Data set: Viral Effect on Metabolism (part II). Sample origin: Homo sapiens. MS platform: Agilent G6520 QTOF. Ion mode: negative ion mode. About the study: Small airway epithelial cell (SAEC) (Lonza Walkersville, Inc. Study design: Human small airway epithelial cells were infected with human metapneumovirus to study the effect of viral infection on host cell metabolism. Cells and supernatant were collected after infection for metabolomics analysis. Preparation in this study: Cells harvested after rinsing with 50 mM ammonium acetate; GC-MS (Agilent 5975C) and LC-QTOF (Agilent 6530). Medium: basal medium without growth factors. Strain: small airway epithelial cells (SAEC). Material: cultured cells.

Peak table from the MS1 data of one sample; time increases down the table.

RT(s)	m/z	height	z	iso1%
1039	286.049	1.5e3	-	-
1039	253.218	1.4e3	-	-
1039	369.104	1.2e3	-	-
1040	178.985	1.5e3	-	-
1040	451.313	1.5e3	-	-
1041	266.152	1.8e3	-	-
1041	180.998	1.6e3	-	-
1041	389.270	1.4e3	-	-
1042	485.266	1.6e3	-	-
1042	492.326	1.5e3	-	-
1042	537.331	1.4e3	-	-
1043	303.218	1.6e3	-	-
1043	253.216	1.2e3	-	-
1044	286.051	1.4e3	-	-
1046	273.241	2.0e3	-	-
1046	130.996	1.5e3	-	-
1047	186.979	2.2e3	-	-
1047	511.295	1.7e3	-	-
1047	563.355	1.4e3	-	-
1047	327.016	1.2e3	-	-
1048	325.024	1.7e3	-	-
1048	337.233	1.2e3	-	-
1049	225.076	1.3e3	-	-
1049	571.243	1.3e3	-	-
1050	514.300	1.9e3	-	-
1050	538.329	1.6e3	-	-
1050	330.991	1.5e3	-	-
1050	195.036	1.5e3	-	-
1050	502.347	1.3e3	-	-
1050	176.930	1.3e3	-	-
1050	173.079	1.3e3	-	-
1051	537.339	1.5e3	-	-
1051	621.357	1.3e3	-	-
1052	488.289	1.4e3	-	-
1052	464.297	1.4e3	-	-
1052	122.969	1.2e3	-	-
1053	255.023	1.6e3	-	-
1053	446.277	1.4e3	-	-
1053	470.256	1.2e3	-	-
1054	318.149	1.6e3	-	-
